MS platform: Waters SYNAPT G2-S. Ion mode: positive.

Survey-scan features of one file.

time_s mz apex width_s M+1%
192 263.0955 4.1e3 21 -
192 517.3268 2.0e3 30 -
192 787.5955 1.6e3 30 -
195 547.2245 3.2e3 33 44
195 609.3873 2.4e3 33 -
195 440.3604 2.2e3 51 -
195 280.0959 1.8e3 122 -
200 570.2778 6.8e3 101 -
200 550.3842 4.3e3 38 40
200 552.3988 3.6e3 30 -
200 363.2154 3.3e3 22 -
200 538.3839 3.0e3 30 -
200 552.3408 1.5e3 38 -
200 588.3380 1.3e3 21 -
200 230.0957 1.2e3 33 -
204 526.3252 8.3e3 33 25
204 548.3627 6.7e3 30 -
204 591.3229 6.3e3 30 -
204 531.2439 3.1e3 21 -
204 581.2801 2.3e3 21 -
204 450.2647 2.0e3 77 -
204 120.0813 1.1e3 38 -
209 119.0356 5.3e3 25 -
209 487.2768 3.9e3 26 -
209 191.0226 3.8e3 17 -
209 131.0017 3.5e3 16 -
209 515.3130 3.1e3 38 -
209 705.1306 2.8e3 101 -
209 444.3641 2.4e3 21 -
209 572.3699 2.2e3 80 -
209 316.2471 1.7e3 16 -
209 558.2460 1.5e3 38 -
209 500.2801 1.5e3 30 -
209 701.3973 1.2e3 35 -
213 482.2780 8.2e3 98 -
213 552.2369 6.3e3 30 33
213 497.3018 5.9e3 26 -
213 599.4371 5.7e3 21 20
213 440.3354 5.5e3 54 -
213 496.3722 4.1e3 26 -
213 508.3366 3.7e3 35 -
213 594.2812 3.4e3 72 -
213 125.0001 2.7e3 38 -
213 508.3029 2.7e3 35 -
213 574.2185 2.6e3 51 -
213 780.1477 2.5e3 106 -
213 461.2534 2.4e3 77 -
213 706.1298 2.1e3 98 -
213 619.2657 2.0e3 47 -
213 576.2781 1.6e3 25 -
213 139.0506 1.5e3 16 -
216 590.1926 4.4e3 21 -
216 608.2281 4.3e3 21 -
216 592.2525 3.9e3 68 -
216 332.2417 3.8e3 35 -
216 508.3725 3.5e3 38 -
216 521.2701 2.8e3 38 -
216 321.0590 1.7e3 17 -
216 707.1263 1.6e3 38 -
216 356.0695 1.3e3 52 -
221 564.3079 8.4e3 30 -
221 416.3355 5.7e3 46 31
221 530.3029 2.4e3 59 -
221 477.2213 1.9e3 21 -
225 482.3584 6.8e3 26 -
225 414.3201 5.4e3 38 -
225 229.0037 1.9e3 21 -
225 178.1342 1.4e3 17 -
230 468.3059 5.9e3 38 -
230 385.2725 5.6e3 132 33
230 627.5315 5.5e3 26 54
230 508.2811 5.4e3 30 38
230 602.2024 3.8e3 38 -
230 625.5160 2.1e3 42 -
230 584.2383 2.0e3 38 -
230 124.0247 1.6e3 43 -
230 486.3124 1.6e3 38 -
234 464.3115 6.4e3 33 24
234 484.2804 6.3e3 25 31
234 548.2724 5.7e3 43 37
234 462.2967 4.9e3 30 -
234 599.5006 4.5e3 30 -
234 195.1132 4.1e3 30 -
234 612.2952 2.8e3 22 -
239 524.2727 6.6e3 38 35
239 213.1232 6.5e3 26 -
239 578.2026 5.7e3 33 27
239 562.2278 3.4e3 33 -
239 386.2865 2.6e3 38 -
242 558.2339 5.7e3 38 -
242 320.9873 5.6e3 25 -
242 500.2751 5.2e3 35 45
242 556.2186 4.8e3 25 -
242 556.2800 4.4e3 38 37
242 677.2442 4.1e3 30 -
242 506.2630 4.1e3 30 -
242 388.3043 3.7e3 30 -
242 586.2290 2.8e3 43 -
242 824.5487 2.5e3 42 -
242 220.1328 2.5e3 30 -
242 637.2505 1.9e3 21 -
246 478.2909 7.7e3 33 26
246 483.2463 7.6e3 30 36
246 548.3090 7.3e3 38 -
246 828.5460 6.8e3 26 26
246 527.0917 5.6e3 21 -
246 501.2350 5.5e3 35 -
246 794.5065 5.4e3 30 -
246 343.0439 5.2e3 25 -
246 267.0580 5.0e3 17 -
246 516.2452 5.0e3 26 -
246 177.0329 4.8e3 21 -
246 502.3440 4.7e3 33 -
246 538.2308 3.7e3 25 -
246 288.2162 3.4e3 26 -
246 650.2466 2.5e3 38 -
246 433.2319 2.5e3 17 -
246 603.2666 2.3e3 35 -
246 843.6826 2.3e3 33 -
246 848.5486 2.2e3 25 -
246 486.5015 2.1e3 257 -
246 750.5575 2.0e3 16 -
246 822.5439 1.9e3 25 -
246 554.2031 1.9e3 16 -
246 457.2299 1.7e3 38 -
246 208.0635 1.3e3 38 -
246 112.8960 1.1e3 30 -
251 531.2460 6.6e3 25 -
251 305.0137 5.8e3 25 -
251 818.5045 5.0e3 30 -
251 531.2028 4.3e3 46 -
251 289.0392 4.1e3 21 -
251 771.1585 3.6e3 17 -
251 632.2372 3.2e3 54 -
251 724.0994 3.0e3 33 -
251 532.3342 2.9e3 17 -
251 697.2117 2.8e3 33 -
251 546.2948 2.7e3 51 -
251 681.2383 2.7e3 17 -
251 327.0672 2.5e3 21 -
251 845.6926 2.2e3 30 -
251 205.0639 2.1e3 21 -
251 282.2783 1.8e3 30 -
251 584.2489 1.7e3 38 -
251 103.9557 1.6e3 80 -
251 815.6488 1.4e3 21 -
251 574.3473 1.4e3 63 -
251 348.3245 1.1e3 26 -
255 487.2776 8.3e3 25 25
255 523.2200 5.5e3 30 -
255 507.2470 5.4e3 25 -
255 661.2697 5.3e3 33 -
255 485.2625 5.1e3 25 32
255 609.3115 4.9e3 56 -
255 296.0634 4.4e3 17 -
255 588.3377 3.8e3 25 -
255 452.2758 2.7e3 38 -
255 586.3246 2.6e3 38 -
255 842.4997 2.1e3 33 -
255 641.2922 1.7e3 38 -
255 831.6829 1.6e3 33 -
255 311.2582 1.5e3 38 -
255 421.2696 1.2e3 26 -
260 166.0727 2.8e3 22 -
260 563.2160 2.0e3 30 -
260 525.2890 1.1e3 25 -
263 536.2418 5.9e3 33 30
263 209.1317 5.1e3 33 -
263 254.1172 4.5e3 30 -
263 648.3862 3.5e3 30 -
263 518.2310 1.7e3 42 -
263 213.1634 1.4e3 30 -
263 366.1694 1.3e3 38 -
263 165.0689 1.1e3 21 -
268 360.2735 7.9e3 26 -
268 137.3411 1.9e3 29 -
268 497.2743 1.5e3 17 -
268 511.3573 1.4e3 64 -
268 137.2415 1.4e3 21 -
268 137.2939 1.2e3 26 -
272 779.1486 3.5e3 106 -
272 135.0669 2.6e3 21 -
272 198.9676 2.3e3 26 -
272 219.0359 2.3e3 26 -
272 721.5081 1.8e3 21 -
272 441.3395 1.2e3 21 -
272 417.3393 1.1e3 42 -
276 235.0137 6.5e3 26 -
276 311.0306 3.5e3 21 -
276 137.0775 3.5e3 16 -
276 137.1253 3.4e3 17 -
276 781.1461 2.3e3 106 49
276 137.1667 2.2e3 16 -
276 181.0096 2.2e3 26 -
276 137.3158 2.1e3 21 -
276 358.2581 1.8e3 21 -
276 137.2787 1.5e3 21 -
276 295.0532 1.4e3 16 -
276 200.9658 1.2e3 21 -
276 463.3017 1.1e3 25 -
